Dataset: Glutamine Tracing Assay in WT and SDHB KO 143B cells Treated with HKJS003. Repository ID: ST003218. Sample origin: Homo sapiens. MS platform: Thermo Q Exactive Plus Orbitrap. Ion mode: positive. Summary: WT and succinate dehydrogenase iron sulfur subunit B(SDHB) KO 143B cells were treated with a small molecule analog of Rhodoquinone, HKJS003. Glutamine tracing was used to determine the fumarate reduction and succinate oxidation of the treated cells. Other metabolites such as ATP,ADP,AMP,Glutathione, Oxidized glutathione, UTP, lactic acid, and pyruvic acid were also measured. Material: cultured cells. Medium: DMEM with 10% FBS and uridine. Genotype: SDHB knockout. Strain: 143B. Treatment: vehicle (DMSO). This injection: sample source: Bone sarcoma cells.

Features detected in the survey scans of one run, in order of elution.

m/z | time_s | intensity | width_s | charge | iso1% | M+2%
283.117 | 646 | 4.6e4 | 7 | - | - | -
309.166 | 646 | 4.6e4 | 9 | - | - | -
74.104 | 646 | 3.9e4 | 13 | - | - | -
138.066 | 646 | 3.3e4 | 39 | - | - | -
171.102 | 646 | 2.9e4 | 32 | - | - | -
122.006 | 646 | 2.5e4 | 9 | - | - | -
617.168 | 647 | 2.6e5 | 13 | - | - | -
674.097 | 647 | 1.6e5 | 15 | - | - | -
640.158 | 647 | 1.6e5 | 13 | - | - | -
641.156 | 647 | 1.5e5 | 13 | 1 | 50 | -
670.077 | 647 | 1.1e5 | 15 | - | - | -
681.108 | 647 | 1.0e5 | 13 | 1 | 55 | -
671.075 | 647 | 9.3e4 | 13 | 1 | 53 | -
646.173 | 647 | 8.0e4 | 10 | 1 | 48 | -
259.092 | 647 | 8.0e4 | 12 | - | - | -
673.087 | 647 | 4.4e4 | 12 | - | - | -
133.080 | 647 | 4.3e4 | 67 | - | - | -
678.102 | 647 | 3.6e4 | 9 | - | - | -
237.185 | 647 | 3.6e4 | 20 | - | - | -
282.120 | 647 | 3.3e4 | 6 | - | - | -
183.169 | 647 | 3.2e4 | 12 | - | - | -
313.321 | 647 | 3.2e4 | 26 | - | - | -
127.076 | 647 | 2.6e4 | 6 | - | - | -
623.194 | 649 | 4.2e5 | 12 | - | - | -
675.094 | 649 | 2.6e5 | 13 | 1 | 65 | 46
622.185 | 649 | 2.6e5 | 12 | - | - | -
263.087 | 649 | 2.5e5 | 13 | - | - | -
616.171 | 649 | 2.1e5 | 12 | - | - | -
669.079 | 649 | 1.1e5 | 13 | - | - | -
262.051 | 649 | 1.1e5 | 17 | - | - | -
680.111 | 649 | 1.1e5 | 13 | - | - | -
310.090 | 649 | 6.8e4 | 16 | - | - | -
140.011 | 649 | 4.9e4 | 17 | - | - | -
679.110 | 649 | 4.4e4 | 10 | - | - | -
307.083 | 650 | 5.8e4 | 10 | - | - | -
309.592 | 650 | 5.5e4 | 9 | - | - | -
211.133 | 650 | 3.4e4 | 41 | - | - | -
251.185 | 650 | 3.4e4 | 31 | - | - | -
87.045 | 650 | 3.3e4 | 23 | - | - | -
393.206 | 650 | 2.8e4 | 10 | - | - | -
206.152 | 652 | 2.4e5 | 19 | 2 | 26 | -
268.104 | 652 | 5.6e4 | 25 | - | - | -
117.068 | 652 | 3.0e4 | 28 | - | - | -
88.079 | 652 | 3.0e4 | 17 | - | - | -
245.077 | 653 | 1.3e5 | 13 | - | - | -
253.085 | 653 | 6.2e4 | 13 | - | - | -
250.069 | 653 | 6.1e4 | 12 | - | - | -
214.099 | 653 | 6.0e4 | 115 | - | - | -
277.032 | 653 | 5.3e4 | 17 | - | - | -
258.096 | 653 | 4.0e4 | 10 | - | - | -
227.201 | 653 | 3.9e4 | 32 | - | - | -
285.069 | 653 | 3.5e4 | 13 | - | - | -
118.083 | 653 | 3.3e4 | 15 | - | - | -
259.021 | 655 | 1.6e5 | 22 | - | - | -
271.054 | 655 | 1.1e5 | 13 | - | - | -
254.082 | 655 | 8.3e4 | 12 | - | - | -
552.017 | 655 | 4.8e4 | 29 | - | - | -
257.153 | 655 | 4.6e4 | 76 | - | - | -
212.085 | 655 | 3.4e4 | 12 | - | - | -
244.024 | 655 | 3.0e4 | 10 | - | - | -
231.061 | 655 | 2.6e4 | 7 | - | - | -
547.972 | 656 | 3.3e5 | 15 | 1 | 25 | 17
506.945 | 656 | 1.4e5 | 16 | 1 | 29 | -
523.972 | 656 | 1.2e5 | 15 | - | - | -
299.014 | 656 | 7.4e4 | 20 | - | - | -
183.965 | 656 | 5.9e4 | 15 | - | - | -
604.922 | 656 | 5.7e4 | 13 | - | - | -
202.997 | 656 | 5.1e4 | 10 | - | - | -
322.090 | 656 | 3.9e4 | 23 | - | - | -
524.956 | 656 | 3.4e4 | 9 | - | - | -
530.034 | 657 | 2.8e5 | 15 | 1 | 15 | -
506.959 | 657 | 2.5e5 | 20 | - | - | -
142.939 | 657 | 1.1e5 | 15 | - | - | -
166.015 | 657 | 8.7e4 | 13 | - | - | -
164.921 | 657 | 3.2e4 | 10 | - | - | -
185.184 | 657 | 3.0e4 | 52 | - | - | -
172.146 | 657 | 2.8e4 | 15 | - | - | -
213.094 | 657 | 2.8e4 | 26 | - | - | -
272.186 | 657 | 2.5e4 | 19 | - | - | -
258.110 | 660 | 5.3e5 | 6 | - | - | -
314.269 | 660 | 1.1e5 | 7 | - | - | -
132.077 | 660 | 1.0e5 | 10 | - | - | -
297.057 | 660 | 7.6e4 | 17 | - | - | -
528.941 | 660 | 6.7e4 | 22 | - | - | -
293.994 | 660 | 5.9e4 | 16 | - | - | -
526.432 | 660 | 5.6e4 | 57 | - | - | -
290.978 | 660 | 4.6e4 | 15 | - | - | -
333.300 | 660 | 3.8e4 | 26 | - | - | -
259.190 | 660 | 3.7e4 | 42 | - | - | -
159.100 | 660 | 3.6e4 | 74 | - | - | -
89.073 | 660 | 3.1e4 | 12 | - | - | -
331.007 | 662 | 8.7e4 | 15 | - | - | -
289.980 | 662 | 8.1e4 | 15 | - | - | -
310.009 | 662 | 4.3e4 | 7 | - | - | -
375.224 | 662 | 3.9e4 | 7 | - | - | -
244.191 | 662 | 3.5e4 | 118 | - | - | -
124.059 | 662 | 3.4e4 | 78 | - | - | -
111.044 | 662 | 3.3e4 | 54 | - | - | -
279.102 | 662 | 3.3e4 | 16 | - | - | -
198.113 | 662 | 3.3e4 | 29 | - | - | -
